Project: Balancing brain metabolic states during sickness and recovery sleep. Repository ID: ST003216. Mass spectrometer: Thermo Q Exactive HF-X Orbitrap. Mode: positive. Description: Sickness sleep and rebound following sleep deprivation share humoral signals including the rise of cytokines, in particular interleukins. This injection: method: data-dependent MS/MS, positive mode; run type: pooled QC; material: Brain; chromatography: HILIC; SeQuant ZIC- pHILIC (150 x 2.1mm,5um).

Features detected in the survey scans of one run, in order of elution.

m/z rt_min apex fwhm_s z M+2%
176.957 10.94 1.6e6 11 - -
213.094 10.94 4.6e5 12 - -
352.904 10.94 3.6e5 9 - -
95.997 10.95 1.8e6 5 - -
552.856 10.95 1.6e6 18 - -
176.981 10.95 1.5e6 5 - -
194.786 10.95 8.5e5 12 - -
728.820 10.95 8.1e5 12 - -
709.646 10.95 5.7e5 12 - -
176.936 10.95 5.2e5 10 - -
613.158 10.96 1.9e6 8 1 -
488.394 10.96 4.2e5 15 - -
882.830 10.96 3.5e5 12 - -
308.081 10.99 8.6e5 9 2 -
277.103 10.99 4.4e5 7 - -
259.975 10.99 4.1e5 8 - -
714.724 11.00 8.8e5 3 - -
659.746 11.00 6.7e5 8 - -
129.127 11.00 4.0e5 9 - -
176.952 11.02 5.6e6 12 - -
176.990 11.02 4.7e6 7 - -
193.976 11.02 2.1e6 6 - -
194.020 11.02 1.7e6 16 - -
352.882 11.02 1.6e6 5 - -
710.220 11.02 1.2e6 5 - -
176.985 11.02 1.1e6 11 - -
194.006 11.02 1.1e6 15 - -
710.363 11.02 7.1e5 3 - -
352.913 11.02 4.1e5 9 - -
104.070 11.03 4.8e6 3 - -
212.089 11.03 4.7e5 6 - -
171.149 11.03 3.5e5 21 - -
195.088 11.04 5.1e5 40 - -
151.096 11.04 4.5e5 16 - -
193.214 11.04 4.5e5 14 - -
355.284 11.06 3.9e5 24 - -
118.086 11.07 6.6e6 4 1 -
176.954 11.07 2.2e6 7 - -
95.997 11.07 1.0e6 13 - -
172.097 11.07 3.9e5 32 - -
104.070 11.08 5.0e6 3 - -
260.196 11.08 3.0e6 10 - -
714.891 11.08 4.9e5 7 - -
544.456 11.08 3.4e5 9 - -
194.003 11.10 1.6e6 21 - -
263.087 11.10 9.1e5 8 - -
621.443 11.10 7.8e5 13 - -
212.100 11.10 4.6e5 6 - -
118.086 11.11 7.2e6 6 1 -
176.967 11.11 4.0e6 12 - -
126.102 11.11 2.4e6 12 - -
190.050 11.11 8.2e5 22 - -
109.076 11.11 7.0e5 19 - -
247.166 11.11 5.4e5 25 - -
259.966 11.11 5.0e5 152 - -
245.077 11.11 3.8e5 7 - -
779.517 11.13 5.7e5 4 - -
249.071 11.13 4.0e5 10 - -
98.984 11.14 4.2e6 8 - -
621.568 11.14 8.5e5 8 - -
709.933 11.14 7.1e5 12 - -
659.669 11.14 6.4e5 10 - -
194.007 11.14 4.6e5 22 - -
464.142 11.15 7.2e5 242 - -
97.005 11.15 3.8e5 8 - -
193.994 11.16 1.1e6 11 - -
176.289 11.16 7.1e5 8 - -
714.641 11.16 6.1e5 12 - -
130.050 11.18 3.8e6 3 - -
188.617 11.18 3.5e5 10 - -
621.317 11.20 1.0e6 6 - -
213.094 11.20 3.8e5 21 - -
176.991 11.22 3.7e6 12 - -
188.115 11.22 1.3e6 8 - -
212.089 11.22 6.3e5 9 - -
212.120 11.22 4.3e5 44 - -
118.086 11.23 7.0e6 5 - -
114.066 11.23 4.8e6 13 - -
205.154 11.23 1.2e6 10 - -
121.086 11.23 3.5e5 9 - -
207.124 11.25 4.0e5 20 - -
659.978 11.25 3.5e5 5 - -
178.975 11.26 4.2e6 18 - -
176.953 11.26 2.4e6 12 - -
105.104 11.26 5.2e5 3 - -
259.021 11.26 3.5e5 8 - -
218.110 11.28 3.8e5 191 - -
714.808 11.30 5.8e5 8 - -
659.823 11.30 4.4e5 7 - -
714.891 11.32 4.7e5 5 - -
90.091 11.33 4.9e5 27 - -
176.967 11.34 2.2e6 10 - -
444.031 11.34 1.1e6 11 - -
354.914 11.34 4.4e5 30 - -
104.098 11.37 1.9e6 5 - -
104.110 11.38 7.3e5 9 - -
714.557 11.38 5.6e5 10 - -
195.977 11.38 5.6e5 34 - -
172.116 11.38 3.6e5 114 - -
104.109 11.40 3.7e6 9 - -
104.109 11.40 1.2e6 10 - -
177.659 11.40 4.3e5 5 - -
176.951 11.41 1.7e6 7 - -
104.115 11.41 1.4e6 6 - -
194.019 11.41 8.5e5 8 - -
193.975 11.41 6.4e5 8 - -
352.878 11.41 4.4e5 8 - -
194.020 11.43 8.8e5 20 - -
129.018 11.43 8.3e5 7 - -
147.029 11.43 4.7e5 7 - -
114.066 11.44 5.2e6 17 - -
176.967 11.44 2.3e6 17 - -
139.003 11.44 7.5e5 7 - -
235.966 11.44 6.4e5 285 - -
265.111 11.44 5.5e5 19 - -
251.046 11.44 3.9e5 82 - -
289.980 11.44 3.8e5 8 - -
95.085 11.44 3.7e5 19 - -
352.922 11.45 8.5e5 18 - -
104.071 11.47 5.5e6 12 - -
152.128 11.47 5.3e6 76 - -
118.086 11.48 7.6e6 22 - -
176.952 11.48 2.0e6 10 - -
193.976 11.48 7.7e5 21 - -
212.090 11.48 4.2e5 18 - -
176.968 11.50 2.1e6 10 - -
212.069 11.50 4.4e5 12 - -
132.102 11.52 3.3e6 75 - -
406.145 11.52 3.6e5 7 - -
352.991 11.54 4.1e5 17 - -
341.003 11.55 1.9e6 8 1 -
614.772 11.55 5.0e5 9 - -
212.101 11.55 4.7e5 52 - -
148.097 11.55 4.2e5 171 - -
692.930 11.55 3.8e5 8 - -
193.133 11.55 3.8e5 192 - -
322.992 11.57 5.0e6 8 1 -
516.967 11.57 8.6e5 8 - -
104.071 11.58 5.9e6 5 - -
176.976 11.61 1.6e6 41 - -
333.940 11.61 8.5e5 9 - -
316.914 11.61 5.5e5 9 - -
176.990 11.64 1.7e6 6 - -
212.121 11.64 3.8e5 12 - -
492.877 11.64 3.7e5 9 - -
166.050 11.64 3.6e5 26 - -
104.070 11.65 6.4e6 17 - -
135.101 11.65 4.8e6 12 - -
98.984 11.65 2.5e6 10 - -
74.096 11.65 1.3e6 66 - -
175.144 11.67 1.1e6 10 - -
152.070 11.67 4.5e5 35 - -
95.996 11.67 3.5e5 8 - -
194.084 11.68 4.2e6 36 - -
212.089 11.69 5.0e5 24 - -
212.070 11.69 4.1e5 22 - -
714.642 11.71 4.0e5 6 - -
114.066 11.72 5.6e6 9 - -
464.081 11.72 5.0e6 8 1 3
176.952 11.72 1.6e6 8 - -
176.958 11.72 4.0e5 13 - -
194.021 11.72 3.9e5 8 - -
118.086 11.78 6.8e6 5 - -
98.984 11.78 2.3e6 8 - -
176.990 11.78 1.3e6 12 - -
194.019 11.78 5.1e5 24 - -
456.849 11.79 4.2e5 14 - -
95.997 11.79 3.8e5 8 - -
334.924 11.79 3.8e5 62 - -
193.977 11.80 4.6e5 21 - -
132.102 11.82 3.2e6 9 - -
176.953 11.82 1.5e6 6 - -
193.993 11.82 6.4e5 22 - -
114.055 11.82 3.9e5 63 - -
176.967 11.83 1.3e6 33 - -
352.925 11.83 6.6e5 10 - -
321.912 11.85 9.3e5 19 1 18
275.943 11.85 6.2e5 16 - -
212.090 11.85 4.3e5 8 - -
193.993 11.86 5.2e5 11 - -
178.133 11.86 4.9e5 21 - -
258.916 11.86 3.9e5 19 - -
98.984 11.88 2.2e6 8 - -
176.991 11.88 1.3e6 3 - -
118.086 11.90 7.5e6 13 - -
124.087 11.90 2.6e6 24 - -
203.150 11.90 2.5e6 12 1 -
177.658 11.90 3.9e5 4 - -
130.050 11.92 4.1e6 9 - -
176.989 11.92 1.4e6 4 - -
406.145 11.92 5.7e5 6 - -
132.102 11.97 3.1e6 36 - -
352.947 11.97 5.1e5 36 - -
95.996 11.97 4.0e5 10 - -
114.066 11.99 5.3e6 16 - -
152.128 12.00 4.7e6 8 - -
130.050 12.00 3.0e6 5 - -
176.990 12.00 1.3e6 8 - -
341.003 12.00 1.3e6 8 - -
176.951 12.00 8.0e5 9 - -
516.967 12.02 5.3e5 8 - -
118.086 12.05 7.0e6 6 - -
238.024 12.05 4.5e5 12 - -
193.994 12.05 4.1e5 5 - -
397.920 12.06 4.9e5 68 - -
114.066 12.07 5.0e6 6 - -
130.050 12.09 3.7e6 19 - -
352.881 12.14 4.0e5 43 - -
352.922 12.16 5.8e5 17 - -
194.084 12.17 4.1e6 61 - -
164.128 12.17 4.5e5 13 - -
135.101 12.19 4.7e6 26 - -
176.967 12.19 1.4e6 14 - -
176.991 12.19 1.1e6 5 - -
193.993 12.19 5.2e5 18 - -
114.066 12.20 5.9e6 8 - -
176.953 12.20 1.1e6 5 - -
124.087 12.23 2.5e6 24 - -
130.086 12.23 1.2e6 14 - -
84.081 12.23 4.7e5 9 - -
193.993 12.26 5.8e5 14 - -
212.089 12.26 4.6e5 27 - -
352.922 12.27 6.0e5 15 - -
152.128 12.28 4.7e6 14 - -
176.967 12.28 1.4e6 20 - -
352.923 12.28 7.3e5 30 - -
193.993 12.28 6.0e5 11 - -
212.089 12.28 4.0e5 17 - -
98.984 12.30 2.2e6 17 - -
176.976 12.30 1.5e6 4 1 -
194.001 12.30 1.2e6 4 - -
194.004 12.30 5.7e5 4 - -
352.947 12.31 5.9e5 25 - -
104.071 12.34 5.3e6 11 - -
176.976 12.34 1.6e6 69 1 -
176.991 12.35 1.0e6 9 - -
103.087 12.35 7.6e5 13 - -
122.081 12.37 2.8e6 35 - -
176.967 12.37 1.4e6 12 - -
119.085 12.37 3.7e5 76 - -
86.060 12.38 2.5e6 18 - -
152.128 12.40 4.7e6 16 - -
176.953 12.41 1.2e6 12 - -
401.879 12.41 4.6e5 18 - -
194.001 12.43 1.1e6 6 - -
100.112 12.43 5.4e5 21 - -
114.066 12.44 5.8e6 17 - -
130.050 12.44 3.4e6 10 - -
104.071 12.45 5.8e6 9 - -
176.990 12.45 1.2e6 19 - -
352.924 12.47 5.2e5 15 - -
212.090 12.47 3.8e5 5 - -
118.086 12.48 7.4e6 24 - -
132.102 12.48 3.6e6 6 - -
193.993 12.50 4.8e5 23 - -
171.113 12.53 3.1e6 69 - -
176.954 12.53 5.2e5 5 - -
176.951 12.55 1.2e6 14 - -
114.066 12.58 5.3e6 3 - -
132.102 12.58 3.1e6 60 - -
191.139 12.58 6.5e5 10 - -
352.947 12.58 5.2e5 28 - -
212.101 12.58 5.1e5 40 - -
104.071 12.60 5.5e6 4 - -
124.087 12.60 2.3e6 18 - -
130.050 12.61 3.2e6 5 - -
122.081 12.61 2.7e6 13 - -
536.884 12.61 5.7e5 227 - -
176.978 12.61 3.5e5 35 - -
130.050 12.64 2.7e6 5 - -
322.076 12.70 3.4e6 9 1 -
86.060 12.70 1.4e6 3 - -
352.883 12.70 3.4e5 5 - -
119.085 12.71 3.8e5 179 - -
116.071 12.73 6.3e5 18 - -
133.097 12.73 5.9e5 11 - -
161.128 12.76 2.0e6 4 - -
728.806 12.76 8.6e5 127 - -
114.066 12.79 5.2e6 4 - -
176.989 12.79 9.4e5 7 - -
352.925 12.80 5.1e5 5 - -
118.086 12.82 6.7e6 10 - -
152.128 12.82 6.0e6 14 - -
72.081 12.83 7.4e5 25 - -
114.066 12.84 5.7e6 7 - -
104.070 12.84 5.5e6 16 - -
176.966 12.84 9.7e5 13 - -
144.102 12.87 2.1e6 7 1 -
98.984 12.87 1.9e6 17 - -
136.062 12.89 2.9e6 16 1 -
176.967 12.89 1.2e6 14 - -
124.097 12.90 2.3e6 222 - -
176.990 12.90 9.7e5 18 - -
123.594 12.90 7.2e5 10 - -
176.978 12.92 4.7e5 14 - -
176.952 12.93 9.6e5 3 - -
352.947 12.93 4.9e5 23 - -
124.087 12.94 2.0e6 9 - -
118.086 12.96 7.4e6 6 - -
114.066 12.96 5.5e6 21 - -
212.089 12.96 4.0e5 16 - -
194.020 12.96 3.5e5 16 - -
152.128 12.97 5.1e6 4 - -
98.984 12.97 1.9e6 6 - -
352.922 12.97 5.3e5 19 - -
193.992 12.97 4.1e5 6 - -
193.993 12.97 3.8e5 6 - -
130.050 13.03 3.1e6 13 - -
176.967 13.03 1.1e6 9 - -
352.922 13.03 5.2e5 19 - -
193.992 13.03 4.0e5 5 - -
137.071 13.05 4.8e6 12 1 -
136.021 13.05 1.9e6 353 - -
176.951 13.06 1.0e6 11 - -
193.976 13.06 3.7e5 21 - -
352.882 13.06 3.6e5 48 - -
352.990 13.07 3.7e5 28 - -
352.947 13.09 4.7e5 18 - -
194.003 13.09 4.3e5 27 - -
212.101 13.09 4.1e5 21 - -
336.914 13.10 3.8e5 9 - -
176.966 13.12 1.0e6 6 - -
193.992 13.12 3.6e5 5 - -
124.097 13.13 2.6e6 46 - -
98.984 13.13 1.9e6 15 - -
419.315 13.13 1.2e6 3 - -
150.055 13.13 1.0e6 44 - -
391.284 13.13 4.9e5 214 - -
152.128 13.15 7.0e6 16 - -
135.101 13.15 5.2e6 93 - -
217.107 13.15 2.7e6 426 - -
176.990 13.15 9.6e5 23 - -
212.119 13.15 3.6e5 40 - -
217.998 13.16 7.5e6 17 - -
118.086 13.16 6.9e6 10 - -
104.070 13.16 5.4e6 24 - -
124.087 13.16 1.9e6 6 - -
212.100 13.16 4.4e5 21 - -
137.060 13.16 4.2e5 43 - -
176.953 13.17 1.0e6 8 - -
212.070 13.17 3.7e5 21 - -
152.070 13.19 5.5e5 43 - -
130.050 13.20 3.1e6 11 - -
86.060 13.20 1.4e6 34 - -
176.967 13.20 1.1e6 22 - -
176.978 13.20 5.7e5 3 - -
154.086 13.20 4.2e5 40 - -
904.770 13.22 6.9e5 114 1 -
352.947 13.22 4.7e5 13 - -
124.087 13.23 1.9e6 9 - -
352.922 13.24 5.4e5 17 - -
212.089 13.24 4.4e5 17 - -
118.086 13.26 6.7e6 11 - -
136.062 13.27 2.9e6 43 - -
176.991 13.27 6.5e5 4 - -
114.066 13.30 5.3e6 6 - -
152.128 13.32 6.4e6 7 - -
176.954 13.32 4.7e5 9 - -
193.992 13.32 4.2e5 17 - -
352.946 13.36 4.0e5 29 - -
98.984 13.39 1.6e6 10 - -
84.081 13.39 9.4e5 3 - -
114.066 13.40 5.5e6 8 - -
176.967 13.40 9.9e5 4 - -
352.923 13.40 5.6e5 31 - -
212.089 13.40 4.8e5 29 - -
193.993 13.40 3.9e5 16 - -
122.081 13.42 3.0e6 46 - -
152.128 13.43 5.7e6 4 - -
118.086 13.45 7.4e6 5 - -
194.084 13.46 4.0e6 22 - -
104.070 13.47 5.9e6 10 - -
124.087 13.47 1.8e6 14 - -
217.998 13.49 7.2e6 30 - -
84.081 13.49 3.4e6 11 1 -
176.967 13.49 1.0e6 24 - -
323.076 13.49 5.5e5 11 - -
130.086 13.50 4.0e6 11 - -
171.113 13.50 3.0e6 48 - -
90.095 13.50 1.3e6 11 - -
850.967 13.50 3.9e5 11 - -
499.040 13.52 1.8e6 12 1 -
128.071 13.52 1.1e6 10 - -
675.004 13.52 7.1e5 12 1 -
352.924 13.52 4.3e5 13 - -
152.128 13.53 6.1e6 9 - -
155.127 13.53 3.9e6 10 - -
137.103 13.53 1.1e6 11 - -
114.066 13.55 5.2e6 3 - -
176.976 13.55 1.0e6 84 - -
507.054 13.55 8.2e5 11 - -
212.101 13.55 4.3e5 22 - -
194.003 13.55 3.7e5 66 - -
104.070 13.60 5.3e6 23 - -
213.095 13.60 3.4e5 63 - -
176.988 13.62 3.6e5 6 - -
130.589 13.65 5.7e5 10 - -
122.076 13.65 4.0e5 9 - -
114.066 13.66 5.5e6 14 - -
158.961 13.66 3.8e6 127 - -
